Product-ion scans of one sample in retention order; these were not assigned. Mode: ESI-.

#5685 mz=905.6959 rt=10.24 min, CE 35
strong (>30%): 112.9841 123.0568 416.6734 452.9428 494.7589 577.7517 713.3594

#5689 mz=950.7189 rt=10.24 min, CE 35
strong (>30%): 206.0903 211.8493 214.8504 316.7220 402.7764 549.8247 664.7290

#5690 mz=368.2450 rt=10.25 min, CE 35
strong (>30%): 123.9925 129.9546 224.0762 268.0656 296.0966 324.0916
medium (5-30%): 63.9241 207.2040 252.7964 362.8010

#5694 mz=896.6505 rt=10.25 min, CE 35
strong (>30%): 121.1432 134.9027 282.2365 283.9912 388.9465 438.9001 458.6960 531.4628

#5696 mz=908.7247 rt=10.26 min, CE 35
strong (>30%): 104.8710 114.0757 142.0364 178.9403 293.3060 357.2937 442.7107 473.9241 533.6210 705.1746 738.9899 844.2365 904.2632

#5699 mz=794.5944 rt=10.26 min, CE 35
strong (>30%): 100.9328 125.0079 158.9747 167.1477 187.2095 207.1299 292.7022 590.9689 635.2783
medium (5-30%): 97.8956

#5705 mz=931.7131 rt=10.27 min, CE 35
strong (>30%): 777.5469 795.5611 867.5945
medium (5-30%): 112.1123 117.0923 131.0099 133.0731 190.1149 491.5150 625.6539 751.9200

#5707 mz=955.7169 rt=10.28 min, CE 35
strong (>30%): 777.5450 909.6464
medium (5-30%): 334.2857 759.5223 802.5746 819.5804
weak (<5%): 104.1116 112.0020 120.1518 122.9161 168.8158

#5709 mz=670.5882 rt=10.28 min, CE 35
strong (>30%): 109.0417 185.0034 316.3332 510.0068 608.8742

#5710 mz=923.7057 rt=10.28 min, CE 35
strong (>30%): 104.9274 177.2180 224.0537 303.7378 354.7816 451.0582 745.6081 781.8766 785.9285

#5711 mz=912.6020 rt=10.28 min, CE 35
strong (>30%): 866.5961
medium (5-30%): 759.5269 776.5448 850.5694
weak (<5%): 104.0655 299.3217 494.7173

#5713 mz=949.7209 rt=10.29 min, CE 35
strong (>30%): 103.9287 104.8526 121.9724 127.9774 140.8718 155.8716 161.9810 165.1536 166.9335 189.9467 239.9645 262.1360 282.1383 372.7575 536.3469

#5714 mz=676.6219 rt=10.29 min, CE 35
strong (>30%): 139.0164 168.7942 259.2442 276.8324

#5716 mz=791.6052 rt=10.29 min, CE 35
strong (>30%): 627.5182 655.5494 745.5988
medium (5-30%): 116.0424 171.9455 199.1146 306.1538 397.0890 543.6276 554.7163 745.4022
weak (<5%): 94.0859

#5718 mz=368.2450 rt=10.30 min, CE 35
strong (>30%): 193.8164 224.0754 296.0962 323.0123 324.0910

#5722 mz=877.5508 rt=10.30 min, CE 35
strong (>30%): 699.5574 741.6045 831.6539
medium (5-30%): 609.5062 627.5179

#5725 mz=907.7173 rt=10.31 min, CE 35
strong (>30%): 104.9492 122.0350 145.0176 213.8747 480.5742 651.8146 747.1519

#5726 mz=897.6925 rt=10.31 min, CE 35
strong (>30%): 145.1852 188.9135 229.0549 657.6717 851.5741
medium (5-30%): 104.0831 111.9786 142.8271 161.1366

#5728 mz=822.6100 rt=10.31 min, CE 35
strong (>30%): 126.9545 191.0205 212.9692 228.2065 263.1193 267.9328 394.6853 428.4845 484.2250

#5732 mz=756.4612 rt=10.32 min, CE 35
strong (>30%): 578.3591 620.4063 710.4550
medium (5-30%): 120.0836 287.2330 577.3578

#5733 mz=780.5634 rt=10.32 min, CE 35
strong (>30%): 113.0782 199.0053 204.9970 205.0086 319.6710 385.7380 423.4775

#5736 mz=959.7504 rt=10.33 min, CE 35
strong (>30%): 102.9067 108.0005 109.9651 118.0623 164.8914 181.8428 217.9680 275.9882 297.3152 304.1196 754.0718

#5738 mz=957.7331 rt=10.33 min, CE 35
strong (>30%): 779.5358 821.5890 911.6461
medium (5-30%): 126.0452 179.9041 195.0520 259.1804 269.2247 313.7201 621.2667 637.8469 652.3853

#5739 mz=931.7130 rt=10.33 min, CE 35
strong (>30%): 777.5526 795.5601
medium (5-30%): 114.9069 146.1425 163.8590 474.4663 794.5565 843.9653 867.6000

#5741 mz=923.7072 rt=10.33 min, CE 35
strong (>30%): 98.0612 152.8660 171.8193 264.0880 359.8015 422.9247 432.2998 567.6990 659.1424 687.4777 745.6069 771.6488 801.9686 877.7032

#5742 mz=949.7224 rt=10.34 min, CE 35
strong (>30%): 97.9482 112.0860 188.0065 223.0647 304.8034 368.9242

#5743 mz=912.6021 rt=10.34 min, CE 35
strong (>30%): 866.5966
medium (5-30%): 529.0760 619.1262 745.5117 759.5260 776.5490
weak (<5%): 139.0716 146.8268 217.1185 217.9353 255.9623 263.9589 506.0875 512.8422

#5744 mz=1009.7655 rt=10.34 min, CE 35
strong (>30%): 101.9194 126.0105 163.0179 276.2819 310.7086 410.8168 830.4144 919.5988

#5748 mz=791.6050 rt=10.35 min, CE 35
strong (>30%): 627.5190 655.5491 745.5991
medium (5-30%): 104.8573 126.0529 130.8870 141.0133 144.1208 161.0053 181.8124 224.1722 251.0995 361.3493 599.5049 745.4034
weak (<5%): 92.0098

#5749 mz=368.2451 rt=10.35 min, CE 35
strong (>30%): 95.1258 98.1136 150.8354 168.1608 224.0759 296.0982 324.0919

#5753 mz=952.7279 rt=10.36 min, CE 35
strong (>30%): 104.0262 141.0699 148.0302 182.1082 224.9236 311.6602 330.2467 605.9814 769.1486

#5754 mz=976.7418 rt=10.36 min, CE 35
strong (>30%): 101.1388 136.0730 172.0964 172.9405 178.1086 202.0667 280.8974 326.1821 330.8027 371.7194 495.7312 585.4609 807.1572 851.8607

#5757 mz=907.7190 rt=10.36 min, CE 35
strong (>30%): 98.9377 116.1406 120.1039 130.8255 209.0447 216.8393 335.8869 503.9730 759.9195 794.5505 845.8167

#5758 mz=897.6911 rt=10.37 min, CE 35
strong (>30%): 104.8557 166.9402 173.1445 180.9330 222.0836 276.1331 290.2171 376.4390 382.9763 504.8244 519.1303 679.5146 851.5764
medium (5-30%): 96.0939

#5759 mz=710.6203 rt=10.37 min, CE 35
strong (>30%): 104.8767 166.0290 236.9169 294.1567 710.6256

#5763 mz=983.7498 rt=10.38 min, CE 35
strong (>30%): 184.9746 190.9764 197.0878 230.9707 266.8340

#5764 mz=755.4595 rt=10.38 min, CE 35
strong (>30%): 577.3573 619.4040 709.4542
medium (5-30%): 249.9012 314.9956 322.8187 344.2736 392.2943
weak (<5%): 95.0750 107.9535 114.0471 151.8896 183.8868 198.0569 237.2183

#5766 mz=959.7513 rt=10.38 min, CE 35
strong (>30%): 281.2466 293.2100
medium (5-30%): 114.0549 143.9145 195.1604 302.8790 355.3148 506.1862 602.6383 857.9512

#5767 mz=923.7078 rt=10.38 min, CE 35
strong (>30%): 128.0723 178.7861 281.2464 410.3773 484.4995 500.3359 530.9343 688.4096 744.6049 745.6093 877.7054

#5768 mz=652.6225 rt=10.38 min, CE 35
strong (>30%): 99.0834 163.0840 231.7594 333.0302

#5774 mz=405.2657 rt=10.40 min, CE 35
strong (>30%): 332.2682
medium (5-30%): 83.9516 146.1218 266.3175 285.1247 310.9020 314.2579 331.2674 341.2750 360.2644 360.7675 369.3434

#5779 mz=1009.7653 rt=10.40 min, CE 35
strong (>30%): 115.9178 126.0413 134.0566 150.9747 166.1003 170.9600 192.9575 197.9014 436.1772 453.1590 690.1519 713.8907 718.1111 964.5800

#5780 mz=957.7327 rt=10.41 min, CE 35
strong (>30%): 779.5413 911.6465
medium (5-30%): 120.1137 125.9431 192.0924 207.0230 351.8345 355.8114 393.7433 450.9571 778.5404 821.5803 887.1714 944.1414

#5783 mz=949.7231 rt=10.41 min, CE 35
strong (>30%): 109.0781 110.9001 112.9356 147.1829 267.2975 276.8953 281.2466 304.9009 312.0216 394.9088 417.0695 465.9919 913.9736

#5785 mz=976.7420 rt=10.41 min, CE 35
strong (>30%): 99.0658 104.8940 104.9165 107.0273 138.0047 218.1286 383.8230 683.0191 845.9725 851.3457

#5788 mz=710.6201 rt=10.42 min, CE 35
strong (>30%): 159.8159 191.1441 211.1294 226.8137 228.0938 423.9058 459.1107 599.9794 629.8917

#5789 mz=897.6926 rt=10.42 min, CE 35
strong (>30%): 541.0757 851.5742 892.6625
medium (5-30%): 109.0697 178.8669 202.9805 299.1990 427.2294 547.1541 795.0344

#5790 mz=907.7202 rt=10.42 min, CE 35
strong (>30%): 96.8736 104.8739 113.8704 131.0334 142.9615 159.1452 183.7957 289.9024 448.7846 681.6547 862.6254

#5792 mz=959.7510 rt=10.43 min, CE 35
strong (>30%): 281.2468
medium (5-30%): 109.9439 122.1647 133.0203 133.8239 143.9184 159.8539 160.9884 166.9743 271.2931 285.8079 293.2101 392.9659 403.2068 522.6256 564.0485

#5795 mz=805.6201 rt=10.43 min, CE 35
strong (>30%): 100.9329 115.9199 158.9744 628.5200 629.5194 630.5213 762.6163
medium (5-30%): 612.5109 627.5131 744.5998
weak (<5%): 474.2939 640.3077 649.1800 748.4836

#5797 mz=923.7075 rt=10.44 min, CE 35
strong (>30%): 209.1729 241.2115 244.0213 296.8300 506.9150 510.9044 610.9805 722.8688 743.6152 744.6082 745.6091 877.7048
medium (5-30%): 94.0377 111.9594 130.9059 141.1096 144.9206 153.0811

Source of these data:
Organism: Homo sapiens
MS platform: Obitrap ID-X Tribrid
Decomposition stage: Fresh
Method: HILIC, negative ESI, metabolomics
Clinical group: deceased body donor
Time: 2-10 days (fresh, pre-placement)
Material: tibial bone
Data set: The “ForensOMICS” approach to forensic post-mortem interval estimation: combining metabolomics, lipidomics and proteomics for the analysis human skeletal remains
